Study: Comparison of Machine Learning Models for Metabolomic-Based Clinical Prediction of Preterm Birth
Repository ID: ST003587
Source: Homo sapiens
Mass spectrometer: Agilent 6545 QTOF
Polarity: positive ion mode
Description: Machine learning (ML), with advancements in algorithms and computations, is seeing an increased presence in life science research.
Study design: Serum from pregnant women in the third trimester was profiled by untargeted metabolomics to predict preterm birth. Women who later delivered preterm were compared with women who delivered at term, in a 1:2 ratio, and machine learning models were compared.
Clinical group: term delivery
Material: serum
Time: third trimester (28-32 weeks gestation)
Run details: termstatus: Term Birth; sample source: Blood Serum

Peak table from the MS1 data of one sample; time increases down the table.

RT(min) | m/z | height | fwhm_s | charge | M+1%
3.97 | 345.177 | 6.9e2 | 3 | - | -
3.97 | 499.251 | 6.8e2 | 4 | - | -
3.97 | 205.083 | 5.6e2 | 5 | - | -
3.98 | 515.282 | 3.4e3 | 7 | 1 | 26
3.98 | 291.166 | 3.0e3 | 3 | 1 | 18
3.98 | 478.250 | 1.0e3 | 7 | 1 | 26
3.98 | 257.098 | 9.0e2 | 10 | - | -
3.98 | 203.028 | 8.4e2 | 5 | - | -
3.98 | 214.045 | 7.7e2 | 4 | - | -
3.98 | 229.140 | 7.2e2 | 3 | - | -
3.99 | 183.101 | 2.0e3 | 9 | - | -
3.99 | 654.345 | 1.1e3 | 7 | 1 | 40
3.99 | 284.159 | 5.6e2 | 3 | - | -
3.99 | 589.318 | 2.4e3 | 7 | 1 | 24
3.99 | 323.196 | 6.2e2 | 6 | - | -
4.00 | 265.104 | 1.0e3 | 7 | - | -
4.00 | 127.038 | 7.9e2 | 4 | - | -
4.00 | 541.298 | 4.3e3 | 18 | 1 | 32
4.00 | 559.308 | 1.8e3 | 7 | - | -
4.00 | 764.429 | 1.4e3 | 5 | - | -
4.01 | 151.073 | 1.5e3 | 4 | - | -
4.01 | 167.031 | 1.1e3 | 3 | - | -
4.01 | 112.515 | 8.9e2 | 3 | - | -
4.01 | 182.995 | 8.4e2 | 3 | - | -
4.01 | 839.449 | 6.8e2 | 9 | 1 | 52
4.01 | 501.266 | 6.7e2 | 18 | - | -
4.01 | 427.229 | 6.3e2 | 4 | - | -
4.02 | 199.057 | 2.8e3 | 4 | - | -
4.02 | 179.067 | 2.4e3 | 4 | 1 | 12
4.02 | 180.099 | 1.8e3 | 7 | - | -
4.02 | 386.203 | 1.2e3 | 13 | - | -
4.02 | 728.381 | 1.1e3 | 5 | 1 | 38
4.02 | 305.147 | 8.4e2 | 4 | - | -
4.02 | 612.334 | 7.6e2 | 7 | 1 | 33
4.02 | 290.158 | 2.4e3 | 4 | - | -
4.02 | 700.386 | 1.8e3 | 12 | 1 | 38
4.02 | 363.161 | 1.8e3 | 3 | 1 | 17
4.03 | 307.160 | 6.2e2 | 4 | - | -
4.03 | 226.107 | 5.9e2 | 9 | - | -
4.04 | 253.104 | 2.6e3 | 4 | - | -
4.04 | 128.070 | 5.6e2 | 4 | - | -
4.05 | 196.058 | 2.5e3 | 3 | - | -
4.05 | 251.088 | 1.1e3 | 3 | - | -
4.05 | 667.376 | 9.5e2 | 8 | - | -
4.05 | 218.076 | 6.8e2 | 4 | - | -
4.06 | 213.073 | 2.5e3 | 3 | - | -
4.06 | 594.324 | 1.6e3 | 15 | - | -
4.06 | 189.050 | 1.0e3 | 4 | - | -
4.06 | 284.184 | 5.6e2 | 3 | - | -
4.06 | 174.112 | 1.7e3 | 3 | - | -
4.06 | 463.289 | 5.7e2 | 3 | - | -
4.07 | 300.148 | 1.3e3 | 6 | - | -
4.07 | 155.106 | 9.4e2 | 5 | - | -
4.08 | 524.282 | 1.2e3 | 8 | 1 | 38
4.08 | 293.184 | 1.1e3 | 3 | - | -
4.08 | 165.048 | 1.1e3 | 4 | - | -
4.08 | 100.075 | 8.8e2 | 12 | - | -
4.08 | 97.065 | 8.1e2 | 9 | - | -
4.08 | 433.203 | 8.0e2 | 4 | - | -
4.08 | 616.368 | 7.3e2 | 13 | - | -
4.09 | 211.057 | 1.6e3 | 3 | - | -
4.10 | 366.237 | 2.3e3 | 3 | 1 | 18
4.10 | 414.198 | 8.8e2 | 4 | - | -
4.10 | 95.085 | 8.0e2 | 13 | - | -
4.10 | 128.107 | 7.4e2 | 4 | - | -
4.11 | 169.085 | 1.2e3 | 5 | - | -
4.11 | 640.359 | 1.2e3 | 14 | 1 | 26
4.11 | 127.038 | 8.2e2 | 4 | - | -
4.11 | 219.098 | 7.9e2 | 3 | - | -
4.11 | 289.151 | 7.5e2 | 20 | - | -
4.11 | 113.023 | 7.4e2 | 4 | - | -
4.11 | 259.114 | 4.2e3 | 5 | - | -
4.11 | 441.245 | 1.2e3 | 6 | - | -
4.12 | 317.206 | 4.0e3 | 3 | 1 | 13
4.12 | 185.078 | 2.8e3 | 4 | - | -
4.12 | 255.120 | 1.5e3 | 12 | - | -
4.12 | 243.138 | 7.6e2 | 3 | - | -
4.12 | 121.101 | 7.1e2 | 4 | - | -
4.12 | 255.083 | 6.8e2 | 4 | - | -
4.13 | 127.056 | 1.9e3 | 3 | - | -
4.13 | 161.560 | 1.3e3 | 3 | - | -
4.13 | 227.125 | 1.2e3 | 5 | - | -
4.13 | 260.165 | 1.0e3 | 4 | - | -
4.13 | 595.326 | 6.2e2 | 15 | - | -
4.13 | 243.119 | 1.4e3 | 7 | - | -
4.13 | 224.091 | 1.2e3 | 4 | - | -
4.13 | 202.083 | 6.8e2 | 3 | - | -
4.13 | 286.105 | 6.0e2 | 4 | - | -
4.14 | 209.128 | 1.0e3 | 3 | - | -
4.14 | 351.190 | 6.0e2 | 5 | - | -
4.15 | 141.091 | 1.3e3 | 4 | - | -
4.15 | 186.068 | 8.4e2 | 3 | - | -
4.15 | 344.193 | 3.0e3 | 8 | 1 | 18
4.15 | 203.139 | 2.2e3 | 3 | - | -
4.15 | 251.124 | 1.2e3 | 4 | - | -
4.16 | 263.138 | 5.8e2 | 3 | - | -
4.17 | 245.185 | 3.5e3 | 3 | 1 | 13
4.17 | 189.050 | 1.9e3 | 3 | - | -
4.17 | 112.533 | 7.5e2 | 4 | - | -
4.17 | 366.237 | 4.4e3 | 3 | 1 | 18
4.17 | 221.128 | 3.9e3 | 3 | 1 | 10
4.17 | 183.033 | 9.6e2 | 4 | - | -
4.17 | 99.080 | 7.0e2 | 3 | - | -
4.18 | 253.154 | 2.1e3 | 3 | - | -
4.18 | 127.074 | 1.1e3 | 6 | - | -
4.18 | 152.036 | 7.0e2 | 3 | - | -
4.18 | 207.108 | 2.8e3 | 3 | - | -
4.18 | 257.099 | 1.7e3 | 3 | - | -
4.18 | 173.080 | 5.7e2 | 4 | - | -
4.19 | 160.133 | 1.0e3 | 3 | - | -
4.19 | 509.271 | 8.0e2 | 17 | - | -
4.19 | 195.062 | 7.3e2 | 4 | - | -
4.19 | 263.051 | 7.0e2 | 3 | - | -
4.19 | 125.059 | 6.7e2 | 5 | - | -
4.20 | 626.350 | 2.1e3 | 18 | 1 | 28
4.20 | 105.033 | 2.1e3 | 4 | - | -
4.20 | 180.065 | 1.8e3 | 3 | - | -
4.20 | 165.052 | 1.5e3 | 4 | - | -
4.20 | 202.047 | 1.1e3 | 3 | - | -
4.20 | 224.028 | 7.2e2 | 3 | - | -
4.20 | 550.258 | 6.5e2 | 3 | 2 | 56
4.21 | 333.149 | 3.2e3 | 4 | 1 | 14
4.21 | 191.028 | 9.0e2 | 4 | - | -
4.21 | 197.115 | 3.9e3 | 5 | - | -
4.21 | 291.166 | 8.0e2 | 9 | - | -
4.22 | 227.150 | 9.1e2 | 3 | - | -
4.22 | 242.084 | 8.7e2 | 7 | - | -
4.22 | 193.143 | 1.3e3 | 5 | - | -
4.22 | 407.187 | 1.1e3 | 3 | - | -
4.23 | 148.562 | 1.5e3 | 4 | - | -
4.23 | 301.095 | 1.4e3 | 3 | - | -
4.23 | 222.148 | 8.1e2 | 4 | - | -
4.24 | 614.779 | 1.5e3 | 3 | 2 | 57
4.24 | 311.885 | 8.7e2 | 3 | - | -
4.24 | 453.243 | 6.9e2 | 3 | - | -
4.24 | 312.136 | 6.5e2 | 2 | - | -
4.24 | 622.762 | 5.7e2 | 3 | 2 | 67
4.24 | 402.234 | 3.4e3 | 4 | 1 | 20
4.24 | 235.093 | 3.0e3 | 4 | 1 | 13
4.24 | 123.080 | 2.9e3 | 4 | 1 | 13
4.24 | 217.097 | 1.9e3 | 3 | - | -
4.24 | 402.862 | 6.9e2 | 3 | 3 | 82
4.25 | 811.455 | 1.8e3 | 11 | 1 | 40
4.25 | 653.367 | 1.7e3 | 15 | - | -
4.25 | 670.376 | 1.5e3 | 13 | 1 | 36
4.25 | 415.511 | 1.5e3 | 3 | 3 | 68
4.25 | 287.144 | 1.3e3 | 5 | - | -
4.25 | 353.489 | 1.1e3 | 3 | 3 | 53
4.25 | 521.748 | 9.2e2 | 3 | 2 | 50
4.25 | 166.086 | 6.7e2 | 4 | - | -
4.25 | 950.518 | 6.2e2 | 10 | - | -
4.25 | 668.362 | 6.0e2 | 16 | - | -
4.26 | 635.350 | 1.2e3 | 7 | 1 | 47
4.26 | 129.091 | 1.2e3 | 4 | - | -
4.26 | 765.419 | 8.5e2 | 24 | - | -
4.26 | 347.898 | 5.7e2 | 2 | - | -
4.26 | 116.049 | 3.3e3 | 6 | - | -
4.26 | 675.815 | 3.2e3 | 3 | 2 | 61
4.26 | 477.229 | 9.5e2 | 4 | - | -
4.26 | 723.402 | 6.8e2 | 12 | 1 | 43
4.26 | 294.085 | 5.7e2 | 5 | - | -
4.27 | 632.299 | 2.8e3 | 3 | 2 | 63
4.27 | 229.104 | 2.1e3 | 9 | - | -
4.27 | 705.392 | 1.5e3 | 10 | - | -
4.27 | 361.151 | 7.1e2 | 5 | - | -
4.27 | 876.488 | 6.4e2 | 22 | - | -
4.27 | 463.528 | 6.4e2 | 3 | 3 | 70
4.27 | 253.141 | 1.3e3 | 4 | - | -
4.27 | 257.062 | 1.1e3 | 5 | - | -
4.27 | 364.221 | 9.7e2 | 13 | 2 | 42
4.28 | 177.051 | 1.4e3 | 4 | - | -
4.28 | 179.154 | 1.1e3 | 4 | - | -
4.28 | 768.847 | 6.0e2 | 4 | 2 | 76
4.28 | 245.135 | 2.7e3 | 3 | - | -
4.28 | 162.128 | 9.4e2 | 3 | - | -
4.28 | 206.079 | 6.5e2 | 3 | - | -
4.28 | 231.058 | 6.3e2 | 7 | - | -
4.29 | 169.086 | 1.7e3 | 7 | - | -
4.29 | 269.099 | 8.2e2 | 4 | - | -
4.29 | 706.395 | 5.9e2 | 11 | - | -
4.30 | 227.089 | 4.3e3 | 3 | 1 | 11
4.30 | 737.418 | 1.6e3 | 21 | 1 | 38
4.30 | 205.083 | 1.2e3 | 4 | - | -
4.30 | 208.094 | 1.1e3 | 3 | - | -
4.31 | 243.120 | 6.4e2 | 8 | - | -
4.31 | 267.175 | 6.2e2 | 5 | - | -
4.31 | 175.034 | 4.1e3 | 7 | - | -
4.31 | 552.313 | 1.1e3 | 6 | - | -
4.31 | 254.174 | 1.0e3 | 3 | - | -
4.32 | 267.120 | 1.9e3 | 10 | 1 | 14
4.32 | 234.109 | 1.6e3 | 3 | - | -
4.32 | 135.080 | 1.0e3 | 3 | - | -
4.32 | 923.526 | 7.4e2 | 10 | - | -
4.32 | 109.101 | 7.2e2 | 5 | - | -
4.32 | 194.115 | 6.3e2 | 8 | - | -
4.32 | 255.120 | 1.6e3 | 5 | - | -
4.32 | 781.444 | 1.3e3 | 15 | - | -
4.32 | 271.114 | 9.8e2 | 5 | - | -
4.32 | 560.311 | 6.0e2 | 9 | - | -
4.32 | 202.180 | 5.8e2 | 4 | - | -
4.33 | 456.250 | 7.5e2 | 4 | - | -
4.33 | 432.278 | 6.6e2 | 3 | - | -
4.33 | 878.497 | 3.4e3 | 10 | 1 | 44
4.33 | 764.436 | 1.3e3 | 18 | - | -
4.34 | 174.068 | 9.4e2 | 3 | - | -
4.34 | 733.329 | 4.2e3 | 3 | 2 | 72
4.34 | 744.319 | 7.6e2 | 3 | 2 | 74
4.35 | 214.105 | 2.0e3 | 3 | - | -
4.35 | 501.871 | 1.0e3 | 3 | 3 | 73
4.35 | 489.222 | 7.4e2 | 3 | 3 | 72
4.35 | 386.203 | 6.8e2 | 3 | - | -
4.35 | 376.906 | 6.5e2 | 2 | - | -
4.35 | 153.090 | 5.9e2 | 9 | - | -
4.36 | 400.219 | 1.1e3 | 13 | - | -
4.36 | 211.132 | 8.5e2 | 4 | - | -
4.36 | 283.114 | 8.3e2 | 7 | - | -
4.36 | 816.460 | 7.8e2 | 15 | - | -
4.36 | 154.086 | 2.9e3 | 3 | - | -
4.36 | 197.078 | 2.6e3 | 5 | - | -
4.36 | 862.494 | 1.2e3 | 12 | - | -
4.36 | 301.124 | 5.9e2 | 6 | - | -
4.37 | 763.434 | 3.4e3 | 16 | - | -
4.37 | 207.062 | 1.9e3 | 14 | - | -
4.37 | 114.091 | 5.7e2 | 14 | - | -
4.38 | 196.095 | 1.1e3 | 5 | - | -
4.38 | 120.055 | 7.7e2 | 3 | - | -
4.38 | 441.737 | 7.4e2 | 11 | - | -
4.38 | 166.123 | 3.5e3 | 3 | 1 | 11
4.38 | 419.755 | 8.9e2 | 12 | 2 | 59
4.38 | 620.339 | 6.4e2 | 18 | - | -
4.39 | 213.110 | 3.6e3 | 3 | - | -
4.39 | 451.213 | 8.5e2 | 3 | - | -
4.40 | 293.083 | 3.7e3 | 3 | 1 | 11
4.40 | 147.030 | 9.4e2 | 64 | - | -
4.40 | 161.057 | 6.8e2 | 4 | - | -
4.40 | 560.807 | 6.0e2 | 20 | - | -
4.41 | 497.271 | 1.7e3 | 22 | 2 | 53
4.41 | 173.107 | 7.0e2 | 4 | - | -
4.41 | 477.305 | 1.8e3 | 10 | 1 | 29
4.41 | 377.176 | 1.6e3 | 4 | - | -
4.41 | 235.070 | 1.1e3 | 3 | - | -
4.41 | 269.185 | 7.5e2 | 4 | - | -
4.42 | 521.254 | 1.2e3 | 4 | - | -
4.42 | 304.144 | 6.7e2 | 7 | - | -
4.42 | 475.289 | 8.4e2 | 14 | - | -
4.42 | 303.166 | 7.4e2 | 13 | - | -
4.42 | 111.116 | 7.1e2 | 3 | - | -
4.43 | 252.066 | 2.2e3 | 3 | - | -
4.43 | 183.101 | 1.5e3 | 4 | - | -
4.43 | 230.084 | 1.2e3 | 3 | - | -
4.43 | 172.133 | 7.5e2 | 3 | - | -
4.43 | 609.789 | 7.5e2 | 3 | 2 | 73
4.43 | 506.276 | 1.0e3 | 13 | - | -
4.44 | 663.381 | 6.3e2 | 12 | - | -
4.44 | 394.167 | 1.2e3 | 3 | 2 | 43
4.44 | 746.418 | 7.3e2 | 11 | 1 | 59
4.44 | 263.449 | 6.1e2 | 3 | - | -
4.45 | 347.159 | 1.4e3 | 4 | 1 | 21
4.45 | 242.149 | 6.2e2 | 2 | - | -
4.45 | 171.099 | 1.1e3 | 4 | - | -
4.45 | 516.758 | 7.6e2 | 4 | 2 | 60
4.46 | 275.136 | 3.1e3 | 3 | 1 | 15
4.46 | 263.115 | 1.6e3 | 3 | - | -
4.46 | 258.130 | 8.3e2 | 7 | - | -
4.46 | 219.062 | 6.0e2 | 8 | - | -
4.47 | 455.261 | 3.5e3 | 5 | 1 | 26
4.47 | 193.083 | 3.2e3 | 5 | 1 | 9
4.47 | 972.558 | 2.5e3 | 12 | 1 | 33
4.47 | 989.565 | 1.6e3 | 14 | 1 | 50
4.47 | 212.117 | 9.1e2 | 3 | - | -
4.48 | 285.130 | 2.2e3 | 3 | 1 | 19
4.48 | 207.098 | 1.5e3 | 9 | - | -
4.48 | 254.174 | 8.7e2 | 4 | - | -
4.48 | 892.511 | 8.3e2 | 17 | - | -
4.48 | 874.502 | 2.1e3 | 15 | - | -
4.48 | 251.088 | 1.6e3 | 4 | - | -
4.48 | 209.115 | 1.1e3 | 4 | - | -
4.48 | 511.286 | 9.5e2 | 12 | - | -
4.48 | 565.189 | 7.1e2 | 3 | 2 | 54
4.48 | 175.131 | 7.1e2 | 7 | - | -
4.48 | 257.098 | 6.5e2 | 6 | - | -
4.49 | 407.223 | 2.8e3 | 4 | 1 | 17
4.49 | 126.091 | 5.7e2 | 3 | - | -
4.49 | 240.180 | 8.6e2 | 3 | - | -
4.50 | 185.128 | 2.4e3 | 3 | - | -
4.50 | 848.486 | 1.0e3 | 24 | 1 | 49
4.50 | 331.171 | 8.6e2 | 4 | - | -
4.50 | 530.823 | 7.6e2 | 11 | - | -
4.50 | 179.067 | 1.6e3 | 5 | - | -
4.50 | 155.106 | 7.3e2 | 7 | - | -
4.50 | 301.151 | 6.2e2 | 3 | - | -
4.51 | 120.080 | 2.3e3 | 3 | - | -
4.51 | 175.074 | 1.9e3 | 4 | - | -
4.51 | 561.811 | 1.2e3 | 13 | - | -
4.51 | 161.057 | 6.5e2 | 4 | - | -
4.51 | 344.193 | 5.7e2 | 4 | - | -
4.53 | 552.806 | 1.8e3 | 11 | - | -
4.53 | 875.503 | 1.2e3 | 16 | - | -
4.53 | 567.326 | 8.4e2 | 14 | - | -
4.54 | 197.115 | 2.6e3 | 4 | - | -
4.54 | 608.339 | 1.8e3 | 15 | 2 | 57
4.54 | 985.570 | 1.4e3 | 15 | - | -
4.54 | 562.312 | 7.0e2 | 11 | - | -
4.54 | 504.278 | 6.0e2 | 14 | - | -
4.54 | 731.408 | 6.0e2 | 15 | 1 | 52
4.55 | 553.307 | 1.1e3 | 13 | - | -
4.55 | 191.029 | 9.0e2 | 4 | - | -
4.55 | 166.086 | 8.8e2 | 4 | - | -
4.55 | 324.143 | 1.4e3 | 6 | - | -
4.55 | 565.281 | 1.2e3 | 4 | 1 | 31
4.55 | 617.846 | 8.2e2 | 8 | 2 | 49
4.56 | 129.091 | 8.6e2 | 6 | - | -
4.56 | 959.554 | 8.3e2 | 21 | - | -
4.56 | 230.107 | 5.8e2 | 4 | - | -
4.57 | 248.125 | 7.5e2 | 3 | - | -
4.57 | 541.814 | 6.6e2 | 12 | 2 | 69
4.57 | 269.099 | 2.4e3 | 4 | 1 | 14
4.57 | 210.110 | 1.8e3 | 3 | - | -
4.57 | 386.203 | 1.6e3 | 5 | 1 | 25
4.57 | 111.080 | 8.5e2 | 6 | - | -
4.57 | 596.289 | 6.4e2 | 4 | 3 | 83
4.58 | 588.373 | 1.7e3 | 4 | 1 | 35
4.58 | 253.140 | 1.4e3 | 6 | - | -
4.58 | 617.345 | 1.2e3 | 9 | - | -
4.58 | 313.664 | 6.6e2 | 3 | - | -
4.58 | 639.356 | 6.2e2 | 15 | 2 | 63
4.58 | 559.813 | 6.0e2 | 16 | - | -
4.58 | 566.329 | 2.4e3 | 10 | - | -
4.58 | 218.174 | 2.0e3 | 3 | - | -
4.58 | 986.572 | 7.8e2 | 19 | - | -
4.58 | 224.128 | 6.9e2 | 4 | - | -
4.59 | 211.094 | 3.9e3 | 4 | 1 | 11
4.59 | 358.208 | 9.7e2 | 4 | - | -
4.59 | 294.691 | 7.9e2 | 4 | - | -
4.59 | 421.202 | 7.8e2 | 3 | - | -
4.59 | 123.080 | 1.4e3 | 6 | - | -
4.59 | 930.547 | 1.3e3 | 12 | - | -
4.59 | 121.101 | 5.8e2 | 4 | - | -
4.60 | 257.135 | 2.2e3 | 3 | 1 | 16
4.60 | 255.120 | 2.7e3 | 5 | 1 | 16
4.60 | 237.160 | 9.1e2 | 4 | - | -
4.60 | 283.162 | 7.1e2 | 7 | - | -
4.61 | 929.544 | 2.5e3 | 12 | - | -
4.61 | 199.131 | 1.2e3 | 4 | - | -
4.61 | 481.275 | 5.7e2 | 6 | - | -
4.61 | 347.166 | 3.4e3 | 7 | 1 | 15
4.62 | 402.234 | 1.3e3 | 4 | - | -
4.63 | 58.065 | 3.3e3 | 4 | - | -
4.63 | 337.211 | 1.8e3 | 4 | 1 | 23
4.63 | 586.357 | 7.2e2 | 12 | - | -
4.63 | 83.530 | 6.5e2 | 4 | - | -
4.63 | 211.143 | 6.0e2 | 4 | - | -
4.63 | 104.044 | 3.2e3 | 4 | - | -
4.63 | 138.062 | 2.0e3 | 4 | - | -
4.63 | 193.077 | 1.9e3 | 4 | - | -
4.63 | 251.146 | 1.5e3 | 2 | - | -
4.63 | 287.150 | 7.4e2 | 2 | - | -
4.63 | 393.182 | 6.8e2 | 3 | - | -
4.63 | 311.079 | 6.4e2 | 6 | - | -
4.63 | 114.091 | 5.7e2 | 4 | - | -
4.64 | 265.104 | 1.2e3 | 5 | - | -
4.64 | 144.549 | 1.1e3 | 7 | - | -
4.64 | 143.060 | 9.9e2 | 4 | - | -
4.64 | 451.249 | 1.5e3 | 4 | 1 | 24
4.64 | 245.086 | 1.2e3 | 5 | - | -
4.64 | 118.051 | 8.2e2 | 4 | - | -
4.64 | 124.036 | 6.7e2 | 4 | - | -
4.65 | 139.075 | 1.2e3 | 5 | - | -
4.66 | 192.101 | 1.4e3 | 3 | - | -
4.66 | 234.122 | 7.7e2 | 4 | - | -
4.66 | 135.080 | 6.2e2 | 5 | - | -
4.66 | 469.277 | 7.2e2 | 6 | - | -
4.68 | 195.099 | 3.4e3 | 5 | - | -
4.68 | 307.099 | 1.3e3 | 3 | - | -
4.68 | 263.124 | 8.0e2 | 4 | - | -
4.68 | 183.062 | 4.1e3 | 3 | 1 | 10
4.68 | 609.307 | 1.2e3 | 3 | 1 | 29
4.68 | 205.044 | 1.2e3 | 4 | - | -
4.68 | 137.096 | 7.6e2 | 7 | - | -
4.68 | 120.531 | 7.4e2 | 3 | - | -
4.69 | 233.114 | 2.5e3 | 3 | - | -
4.69 | 673.380 | 7.6e2 | 15 | - | -
4.69 | 641.891 | 6.3e2 | 13 | 2 | 81
4.69 | 350.224 | 8.2e2 | 13 | 2 | 43
4.70 | 279.119 | 1.1e3 | 7 | - | -
4.70 | 531.800 | 5.9e2 | 10 | - | -
4.70 | 285.005 | 5.9e2 | 2 | - | -
4.70 | 672.879 | 1.0e3 | 14 | 1 | 33
4.70 | 261.156 | 6.4e2 | 3 | - | -
4.70 | 671.875 | 5.9e2 | 7 | 2 | 70
4.71 | 163.549 | 3.4e3 | 3 | 2 | 16
4.71 | 283.151 | 1.5e3 | 6 | - | -
4.71 | 663.874 | 1.4e3 | 14 | 2 | 76
4.71 | 143.036 | 1.3e3 | 4 | - | -
4.71 | 291.080 | 1.2e3 | 3 | - | -
4.71 | 678.395 | 8.9e2 | 12 | - | -
4.71 | 471.736 | 8.1e2 | 4 | 2 | 51
4.71 | 289.101 | 7.1e2 | 3 | - | -
4.71 | 615.346 | 5.9e2 | 15 | - | -
4.71 | 735.438 | 3.4e3 | 17 | 1 | 36
